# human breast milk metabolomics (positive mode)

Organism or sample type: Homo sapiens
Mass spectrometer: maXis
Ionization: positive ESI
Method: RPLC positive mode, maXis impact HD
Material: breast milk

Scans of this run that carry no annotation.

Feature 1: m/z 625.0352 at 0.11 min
strong (>30%): 622.0286 623.0298
medium (5-30%): 477.9907 540.0048 558.0173
weak (<5%): 393.9696 413.9780 455.9852 475.9932 541.0077

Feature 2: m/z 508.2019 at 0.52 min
strong (>30%): 120.0809 166.0864
medium (5-30%): 103.0535 121.0836 131.0478 145.0490 149.0596 163.0596 167.0898 365.1042

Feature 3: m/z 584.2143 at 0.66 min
strong (>30%): 365.1056
medium (5-30%): 242.0978 366.1095 367.1059 558.0140
weak (<5%): 134.1592 157.0683 221.1303 365.1936 391.0974

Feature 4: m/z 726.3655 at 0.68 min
strong (>30%): 147.1139 248.1590 298.1383 316.1523 411.2253 726.3684
medium (5-30%): 230.1531 365.1056 611.3381 708.3484

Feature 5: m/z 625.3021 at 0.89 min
strong (>30%): 622.0284 623.0311
medium (5-30%): 477.9891 540.0058
weak (<5%): 331.9532 393.9705 413.9753 475.9918 541.0076 558.0173

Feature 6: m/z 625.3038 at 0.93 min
strong (>30%): 622.0293 623.0317
medium (5-30%): 475.9941 477.9897 540.0050 541.0076 558.0168
weak (<5%): 393.9696 413.9759 455.9871

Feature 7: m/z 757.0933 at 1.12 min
strong (>30%): 644.0093
medium (5-30%): 136.0729 168.9645 306.0836 365.1046 476.1604 528.9755 580.9545 609.9836 645.0063

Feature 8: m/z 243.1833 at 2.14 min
strong (>30%): 102.0914 123.1161
medium (5-30%): 81.0699 84.0809 95.0841 103.0948 108.0960 124.1212
weak (<5%): 85.0649 128.1074

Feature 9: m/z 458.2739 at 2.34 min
strong (>30%): 129.1049 169.1342 197.1026 214.1296 285.2020 313.1981 368.2385
medium (5-30%): 197.1257 247.1520 273.9304

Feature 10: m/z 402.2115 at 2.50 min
strong (>30%): 145.0507 202.1071
medium (5-30%): 102.0902 123.1197 203.1119 204.1118 228.1198 402.2113
weak (<5%): 126.1078 284.1862

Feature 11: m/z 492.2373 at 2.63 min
strong (>30%): 120.0811 129.1022
medium (5-30%): 85.0502 102.0529 156.0773 187.0732 197.0531 244.1133 261.1259 356.1485

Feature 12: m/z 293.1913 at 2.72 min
strong (>30%): 102.0915 123.1172 145.0505 202.1077
medium (5-30%): 81.0697 84.0820 99.0442 124.1206 128.1072 203.1110

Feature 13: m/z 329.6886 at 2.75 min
strong (>30%): 138.0649 197.1046 214.1301
medium (5-30%): 149.0600 185.1062 198.1044 215.1383 285.2021 312.2074 313.2028

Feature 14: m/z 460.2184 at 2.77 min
strong (>30%): 202.1076 260.1125
medium (5-30%): 123.1156 145.0501 146.0528 184.0744 203.0557 203.1121 220.0808 460.2139

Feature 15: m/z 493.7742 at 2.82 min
strong (>30%): 136.0753 175.1187 182.1293 183.1129 200.1396 210.1249 228.1351 233.1295 383.2062 400.2310

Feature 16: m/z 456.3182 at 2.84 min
strong (>30%): 136.0751
medium (5-30%): 102.0910 119.0462 141.1020 143.1168 169.0627 207.1170 226.1166 281.1884 358.2712

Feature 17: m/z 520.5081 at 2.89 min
strong (>30%): 120.0808 129.1031 233.1627 319.1743 503.2437
medium (5-30%): 102.0535 116.0706 143.1190 175.1190 182.1309

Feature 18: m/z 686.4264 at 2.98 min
strong (>30%): 169.1342 197.1288 231.1168 260.1971 456.3178 686.4261
medium (5-30%): 203.1221 310.2126 328.1693 457.3195

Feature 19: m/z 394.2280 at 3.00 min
strong (>30%): 197.1026 214.1305 285.2024 313.1985 368.2366
medium (5-30%): 169.1351 233.1493 282.6858 312.2115 314.1992

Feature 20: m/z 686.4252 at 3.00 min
strong (>30%): 169.1338 197.1284 203.1218 260.1962 310.2108 328.1685 456.3172 457.3205 686.4249
medium (5-30%): 231.1159

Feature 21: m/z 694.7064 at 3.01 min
strong (>30%): 136.0761 237.1238 265.1181
medium (5-30%): 175.1199 186.0878 192.1025 235.1114 238.1232 383.2017 428.1755

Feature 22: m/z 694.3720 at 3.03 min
strong (>30%): 136.0758 237.1234 265.1169
medium (5-30%): 137.0783 169.0960 175.1166 207.1127 212.1044 238.1253 268.1651

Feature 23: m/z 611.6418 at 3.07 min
strong (>30%): 110.0709 136.0758 175.1192 212.1027 264.1352 299.1342 334.7086 408.1989 552.2997 571.3542

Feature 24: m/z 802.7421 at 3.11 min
strong (>30%): 136.0765 237.1246 279.1310 307.1296 308.1299 345.1411 734.9252 735.4255 735.9286 791.9499

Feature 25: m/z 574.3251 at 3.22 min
strong (>30%): 166.0859 169.1331 197.1298 247.1117 328.2224
medium (5-30%): 120.0808 183.1140 231.1705 311.1926 444.2237

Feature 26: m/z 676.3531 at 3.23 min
strong (>30%): 247.1089 264.1328 274.1184 292.1301 512.3055 513.3101
medium (5-30%): 202.0871 217.1578 246.1250 405.2120

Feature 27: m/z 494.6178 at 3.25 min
strong (>30%): 136.0756 175.1196 195.0766 233.1302 255.1454 261.1228 272.1710 325.1965 371.2411 481.3239

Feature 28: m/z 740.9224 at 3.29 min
strong (>30%): 110.0729 112.0884 136.0746 140.0803 157.1079 175.1198 229.1529 668.4055 740.9210
medium (5-30%): 167.0793

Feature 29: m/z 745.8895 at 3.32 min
strong (>30%): 229.1520 552.2946 552.7996 668.4059 669.4130 745.8915
medium (5-30%): 110.0721 179.0952 299.1338 670.4140

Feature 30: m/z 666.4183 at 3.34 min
strong (>30%): 244.1290
medium (5-30%): 147.0751 183.1502 185.1631 211.1446 213.1617 245.1316 310.2118 311.2144 454.2650

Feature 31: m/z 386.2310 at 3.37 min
strong (>30%): 197.1040 214.1301 285.2032 313.1985
medium (5-30%): 172.1082 198.1062 268.1766 296.1720 312.2138 356.2406

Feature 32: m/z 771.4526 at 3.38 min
strong (>30%): 771.4525
medium (5-30%): 197.1036 197.1283 214.1289 296.1706 328.2254 658.3686
weak (<5%): 169.1342 416.2409 444.2398

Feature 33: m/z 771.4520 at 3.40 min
strong (>30%): 771.4522
medium (5-30%): 155.0812 169.1298 197.1290 214.1316 296.1699 328.2275 407.1672 459.2623 658.3681

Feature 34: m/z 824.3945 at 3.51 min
strong (>30%): 136.0750 183.1472 213.0854 229.1546 310.1785 610.3300
medium (5-30%): 110.0700 369.1892 499.3017 611.3344

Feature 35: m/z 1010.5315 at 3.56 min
strong (>30%): 456.3162 728.4374 729.4407 812.4535 1010.5306
medium (5-30%): 710.4245 730.4417 794.4485 813.4582 992.5185

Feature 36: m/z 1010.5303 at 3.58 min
strong (>30%): 728.4364 729.4483 812.4550 1010.5349
medium (5-30%): 260.1935 310.2171 456.3141 686.4330 731.4402 813.4551

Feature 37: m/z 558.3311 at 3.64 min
strong (>30%): 169.1341 197.1287 328.2226
medium (5-30%): 155.1183 170.1366 198.1325 203.1217 231.1161 231.1710 329.2247

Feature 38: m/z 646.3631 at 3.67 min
strong (>30%): 129.1023 169.1338 171.1497 197.1300 199.1098 199.1447 226.1196 226.1527 227.1025 340.1845

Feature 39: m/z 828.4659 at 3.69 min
strong (>30%): 175.1219 828.4617
medium (5-30%): 129.1039 183.1509 185.1647 205.1280 207.1035 211.1470 226.1200 341.1799

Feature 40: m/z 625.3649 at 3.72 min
strong (>30%): 622.0283 623.0295
medium (5-30%): 169.1337 171.1490 199.1446 226.1192 227.1044 393.9722 443.2964 540.0045

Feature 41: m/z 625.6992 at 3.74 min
strong (>30%): 622.0277 623.0318
medium (5-30%): 171.1512 199.1427 226.1207 226.1536 443.2993 540.0049 541.0087 624.0314

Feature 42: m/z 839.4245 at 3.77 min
strong (>30%): 229.1556
medium (5-30%): 164.9858 183.1488 211.1467 229.0541 230.1570 329.2180 358.1246 558.0201 676.8873

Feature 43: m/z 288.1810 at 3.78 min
strong (>30%): 163.0404
medium (5-30%): 133.0278 135.0449 149.0244 164.0431 165.0454 268.2286
weak (<5%): 85.0272 92.0238 122.1064

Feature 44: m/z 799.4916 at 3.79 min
strong (>30%): 284.1972 401.2375 454.2652 472.2767 567.3482 585.3602 684.4268 685.4293
medium (5-30%): 185.1293 666.4185

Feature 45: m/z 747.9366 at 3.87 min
strong (>30%): 244.1299
medium (5-30%): 147.0775 183.1487 211.1439 226.1196 245.1338 354.1775 453.2451 504.2447 552.3113

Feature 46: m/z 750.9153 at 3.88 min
strong (>30%): 244.1296
medium (5-30%): 147.0767 183.1495 185.1653 226.1189 227.1029 354.1770 453.2444 504.2473 552.3146

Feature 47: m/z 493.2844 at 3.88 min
strong (>30%): 101.0730 147.0772 185.1668 226.1193 227.1472 244.1283 354.1772 405.1597
medium (5-30%): 84.0431 86.0966

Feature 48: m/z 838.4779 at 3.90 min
strong (>30%): 169.1337 171.1482 185.1294 198.1228 199.1443 226.1186 244.1662 687.3759 687.8818
medium (5-30%): 469.2736

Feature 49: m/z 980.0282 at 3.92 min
strong (>30%): 183.1499 227.1749 255.1701 311.1965 436.2430 606.3289 606.8293 660.3460 711.3984 711.8983

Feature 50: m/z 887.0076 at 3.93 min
strong (>30%): 187.1448 215.1393 244.1656 286.1765 687.3813 687.8818
medium (5-30%): 226.1196 287.1788 399.2607 688.3840

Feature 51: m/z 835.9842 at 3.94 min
strong (>30%): 185.1282 226.1189 244.1645 323.1709 469.2733 687.3796 687.8822
medium (5-30%): 129.1014 298.2120 688.3808

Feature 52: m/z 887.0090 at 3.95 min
strong (>30%): 187.1446 215.1392 244.1658 286.1763 687.3823 687.8810
medium (5-30%): 226.1194 287.1790 469.2766 688.3840

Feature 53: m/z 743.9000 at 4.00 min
strong (>30%): 226.1191 268.1286 286.1395 381.2130
medium (5-30%): 157.0977 185.0933 244.1644 339.2013 507.2227 582.3592

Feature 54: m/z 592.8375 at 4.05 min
strong (>30%): 115.0854 120.0805 187.1421 197.1055 198.1223 226.1188 244.1640 283.1440 333.0598 444.2359

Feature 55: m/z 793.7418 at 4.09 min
strong (>30%): 183.1501 185.0928 197.1305 211.1450 213.0881 339.2012 660.3455 763.9211 764.9185
medium (5-30%): 514.1758

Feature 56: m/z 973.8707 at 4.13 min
strong (>30%): 226.1182 244.1665 323.1699 388.1641 436.2527 487.2337 488.2355 511.2880 687.3791 687.8804

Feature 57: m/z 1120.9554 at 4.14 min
strong (>30%): 197.1287 243.1093 298.1767 415.2510 448.2268 469.2780 598.3144 784.9393 785.4359 863.4687

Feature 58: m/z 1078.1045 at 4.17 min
strong (>30%): 197.1292 244.1648 438.3145 582.3596 583.3602 755.4525 1078.1044
medium (5-30%): 226.1162 328.1650 1066.6355

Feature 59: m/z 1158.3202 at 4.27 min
strong (>30%): 169.1359 199.1810 204.0865 227.1759 243.1080 415.2506 426.2324 862.4661 866.4721 1145.6678

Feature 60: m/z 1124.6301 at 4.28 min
strong (>30%): 226.1200 323.1681 327.1651 469.2744 511.2850 687.3822 687.8826 688.3803 938.5066 939.5145

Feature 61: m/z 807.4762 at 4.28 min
strong (>30%): 215.1396 244.1299 410.2113
medium (5-30%): 115.0868 187.1490 226.1578 245.1324 268.1318 286.1767 381.2115

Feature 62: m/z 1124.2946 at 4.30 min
strong (>30%): 226.1171 309.1554 469.2734 511.2866 624.3673 687.3783 687.8833 688.3869 697.3682 938.5163

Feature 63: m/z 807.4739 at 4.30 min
strong (>30%): 147.0769 187.1444 244.1306 286.1812
medium (5-30%): 130.0636 211.1441 215.1392 229.1528 245.1336 524.3303

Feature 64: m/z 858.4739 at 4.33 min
strong (>30%): 185.0929 226.1561 268.1286 286.1390 371.2273 381.2127 472.3107 507.2223
medium (5-30%): 269.1332 399.2250

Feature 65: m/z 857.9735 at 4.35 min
strong (>30%): 157.0951 185.0948 226.1184 226.1553 268.1287 286.1380 371.2288 381.2125 472.3141 507.2214

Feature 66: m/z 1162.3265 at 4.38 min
strong (>30%): 226.1171 323.1700 327.1652 422.2357 436.2519 511.2851 624.3724 687.3790 687.8870 1051.5974

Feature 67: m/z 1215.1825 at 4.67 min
strong (>30%): 183.1496 226.1201 511.2914 687.3808 687.8817
medium (5-30%): 120.0831 309.1537 436.2530 624.3737 688.3788

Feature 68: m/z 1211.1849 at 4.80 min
strong (>30%): 226.1201 244.1680 511.2860 687.3802 687.8818 688.3833
medium (5-30%): 183.1494 323.1727 436.2560 469.2766

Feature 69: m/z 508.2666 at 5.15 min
strong (>30%): 293.2112 367.2429 429.2026
medium (5-30%): 157.0933 184.0739 229.0796 275.1967 294.2159 353.4341 368.2622

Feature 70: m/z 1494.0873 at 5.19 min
strong (>30%): 226.1193 268.1268 323.1709 381.2119 399.2182 436.2564 887.4711 905.4788 1020.5440 1021.5538

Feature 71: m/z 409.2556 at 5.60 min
strong (>30%): 409.2559
medium (5-30%): 95.0847 107.0849 123.1213 147.1240 180.0259 218.0230 221.1187 231.0865 243.0914

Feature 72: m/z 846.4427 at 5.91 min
strong (>30%): 119.0858 135.0811 281.1379 415.2117 437.1937
medium (5-30%): 120.0910 136.0834 282.1415 416.2125 432.2298

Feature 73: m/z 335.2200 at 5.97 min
strong (>30%): 335.2174
medium (5-30%): 84.0796 154.1248 213.0762 217.0729 243.0957 277.2336 286.1040 294.2421 333.1709

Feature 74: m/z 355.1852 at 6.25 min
strong (>30%): 355.1860
medium (5-30%): 99.0801 115.0549 135.1175 161.0975 163.1104 169.1002 173.1320 187.1114 291.2005

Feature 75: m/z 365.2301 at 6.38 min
strong (>30%): 209.1128 365.2310
medium (5-30%): 137.0947 165.0879 211.0699 280.1771 287.1160 331.1521 349.1700 363.2097

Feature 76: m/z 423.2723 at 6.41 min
strong (>30%): 423.2712
medium (5-30%): 100.9666 107.0857 114.0917 151.9930 325.1694 355.1884 356.1876 367.1776 379.1518

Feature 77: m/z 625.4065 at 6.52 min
strong (>30%): 333.2036 622.0274 623.0317
medium (5-30%): 315.1940 334.2048 415.9685 477.9932 540.0060 558.0179
weak (<5%): 355.1843

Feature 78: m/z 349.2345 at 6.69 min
strong (>30%): 349.2328
medium (5-30%): 88.1095 145.0673 150.9851 185.1426 189.0907 202.1730 221.1149 239.1267 333.2302

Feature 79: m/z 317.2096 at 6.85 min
strong (>30%): 317.2072
medium (5-30%): 91.0577 107.0877 116.0699 148.1190 151.1170 173.1372 176.9532 189.1645 259.0888

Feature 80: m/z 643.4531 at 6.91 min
strong (>30%): 349.2348
medium (5-30%): 317.2076 349.1457 350.2374 367.1552
weak (<5%): 318.2117 347.2189 350.1498 351.2464 368.1575

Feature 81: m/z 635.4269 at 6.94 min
strong (>30%): 339.1898 340.1926 341.2079
medium (5-30%): 146.0963 163.1603 173.0970 301.9871 317.2074 323.2225 339.2409

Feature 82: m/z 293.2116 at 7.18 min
strong (>30%): 293.2130
medium (5-30%): 81.0721 95.0507 95.0808 109.0649 112.0386 121.0628 149.1441 151.1096 165.1318

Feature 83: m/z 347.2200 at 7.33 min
strong (>30%): 347.2163
medium (5-30%): 131.0828 141.0706 144.9573 150.9901 155.0695 165.0038 179.1474 190.0350 223.0295

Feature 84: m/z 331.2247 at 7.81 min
strong (>30%): 331.2230
medium (5-30%): 105.0699 119.0892 128.0619 143.0884 149.0033 155.0898 160.0218 201.0382 229.0648

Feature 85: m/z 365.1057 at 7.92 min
strong (>30%): 365.1045
medium (5-30%): 90.9762 115.0572 123.0773 124.1204 133.1025 150.0220 215.1084 220.1387 260.2038

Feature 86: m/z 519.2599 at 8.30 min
strong (>30%): 519.2599
medium (5-30%): 135.0842 172.0977 187.1548 221.1157 303.1626 307.1106 308.1147 365.0998 517.3637

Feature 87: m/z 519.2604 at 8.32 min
strong (>30%): 519.2607
medium (5-30%): 129.9904 137.1018 144.0755 173.0980 202.1081 227.1030 337.0440 363.1758 365.1011

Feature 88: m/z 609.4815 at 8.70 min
strong (>30%): 327.2257 328.2347
medium (5-30%): 90.9762 210.1099 302.1842 313.3078 320.2491 327.2881 359.2658 531.3657

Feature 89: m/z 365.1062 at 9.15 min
strong (>30%): 365.1049
medium (5-30%): 62.9791 105.0092 131.0851 137.0925 158.9632 265.8387 305.0901 325.3668 347.2618

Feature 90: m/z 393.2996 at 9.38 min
strong (>30%): 149.0251
medium (5-30%): 121.0246 140.9629 150.0280 151.0261 184.8913 212.9791 225.1078 391.2185 393.2978

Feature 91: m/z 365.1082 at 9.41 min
strong (>30%): 365.1072
medium (5-30%): 86.0677 135.0021 156.1392 158.9659 175.1478 184.8929 203.8909 252.8827 307.1547

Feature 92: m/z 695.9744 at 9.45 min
strong (>30%): 87.0450 93.0725 117.0913 158.9679 175.1328 203.1325 226.9507 252.8734 261.1678 649.9125

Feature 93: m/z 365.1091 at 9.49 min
strong (>30%): 365.1081
medium (5-30%): 109.1010 113.1007 184.8938 185.8890
weak (<5%): 101.0656 158.9640 163.0121 193.1321 207.1172

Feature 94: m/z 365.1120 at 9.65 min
strong (>30%): 365.1134
medium (5-30%): 90.9789 154.9780 184.8916 185.0456 203.0598 247.0709 305.0879
weak (<5%): 304.3734 319.2661

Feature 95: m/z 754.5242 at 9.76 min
strong (>30%): 87.0460 117.0925 175.1353 200.1261 203.1320 233.1781 262.1758 371.2437 399.2433 533.3257

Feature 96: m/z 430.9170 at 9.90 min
strong (>30%): 365.1083
medium (5-30%): 135.0854 149.1357 158.9649 173.1020 184.8918 226.9492 240.1225 366.1082 429.3214

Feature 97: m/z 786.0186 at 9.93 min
strong (>30%): 786.0175
medium (5-30%): 87.0453 200.1221 203.1298 319.2166 359.2089 365.1121 415.2243 591.3699 763.0143

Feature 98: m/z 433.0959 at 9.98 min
strong (>30%): 184.8900 365.1068
medium (5-30%): 90.9798 136.0155 151.1156 151.1547 162.9999 252.8801 361.2903 431.3565

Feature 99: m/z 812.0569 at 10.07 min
strong (>30%): 87.0444 117.0910 200.1235 203.1284 226.9481 229.1433 261.1725 272.1941 475.2913 792.0313

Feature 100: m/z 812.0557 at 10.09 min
strong (>30%): 87.0460 175.1317 203.1281 233.1728
medium (5-30%): 86.9697 145.0880 258.1732 261.1711 359.2009 365.1086

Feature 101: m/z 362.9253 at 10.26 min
strong (>30%): 158.9655 175.1487 185.0447 195.0988 216.0603 223.1149 226.9576 305.0840 361.1544 361.2697

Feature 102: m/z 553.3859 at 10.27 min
strong (>30%): 313.1797 551.6298 553.3872
medium (5-30%): 90.9758 158.9645 184.8880 312.1625 314.1855 315.1782 550.6259

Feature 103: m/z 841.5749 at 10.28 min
strong (>30%): 87.0435 117.0895 200.1267 203.1278 226.9515 229.1466 255.1526 417.2402 475.2938 649.4097

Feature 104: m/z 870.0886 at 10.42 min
strong (>30%): 87.0443 117.0898 158.9613 175.1297 177.1185 200.1231 203.1269 233.1730 417.2422 591.3739

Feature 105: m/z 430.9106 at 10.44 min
strong (>30%): 365.1033
medium (5-30%): 90.9773 135.1154 158.9649 177.0098 226.9530 365.1537 366.1030 379.2067 428.3070

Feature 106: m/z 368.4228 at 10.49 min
strong (>30%): 368.4200
medium (5-30%): 128.9529 135.0018 137.0583 163.0274 178.0821 181.1029 203.0648 301.1275 324.0806

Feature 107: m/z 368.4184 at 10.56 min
strong (>30%): 368.4182
medium (5-30%): 107.9655 123.0863 125.1236 148.9782 162.9970 184.8865 186.0985 324.3185 366.0950

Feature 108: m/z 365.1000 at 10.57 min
strong (>30%): 365.1008
medium (5-30%): 90.9772 131.0125 154.9656 158.9651 184.8853 226.9483 285.9218 347.0853 363.1893

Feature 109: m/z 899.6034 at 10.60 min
strong (>30%): 87.0456 117.0908 203.1256 229.1389 261.1677 533.3195
medium (5-30%): 200.1207 204.1238 260.9310 765.4825

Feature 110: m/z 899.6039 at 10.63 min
strong (>30%): 87.0437 117.0885 175.1299 200.1185
medium (5-30%): 157.1237 203.1254 287.1798 319.2064 417.2342 533.3198

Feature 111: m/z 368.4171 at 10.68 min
strong (>30%): 368.4167
medium (5-30%): 123.1188 170.0897 184.8827 203.0632 240.9975 301.1697 321.2001 324.3150 366.0996

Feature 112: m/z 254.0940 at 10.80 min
strong (>30%): 87.0420 172.0926
medium (5-30%): 72.9917 88.0458 100.0733 101.0571 110.0689 131.0635 137.0564 212.2346

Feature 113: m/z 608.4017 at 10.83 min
strong (>30%): 608.4013
medium (5-30%): 331.2171
weak (<5%): 124.0902 134.1073 202.1843 203.0586 277.2104 325.2070 359.9943 605.3105

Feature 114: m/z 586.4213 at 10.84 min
strong (>30%): 418.2396 474.2996 475.3029
medium (5-30%): 226.9477 282.1569 306.1209 419.2361 530.3597 531.3635 586.4208

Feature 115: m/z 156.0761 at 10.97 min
strong (>30%): 156.0757
medium (5-30%): 53.9347 78.0272 86.0568 91.0508 115.0532 120.0813 129.0629 130.0721 154.0658

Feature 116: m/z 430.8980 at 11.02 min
strong (>30%): 90.9726 158.9600 365.0918 429.3039
medium (5-30%): 100.0703 107.9632 226.9423 243.1431 366.0995 429.2625

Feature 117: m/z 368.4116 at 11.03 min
strong (>30%): 368.4120
medium (5-30%): 80.9476 95.0425 148.9811 191.0681 245.0748 268.2667 301.1673 324.3174 366.2185

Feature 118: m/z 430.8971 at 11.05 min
strong (>30%): 90.9742 158.9579 365.0903
medium (5-30%): 108.0828 226.9417 235.8216 305.0751 366.0961 428.3030 429.3003
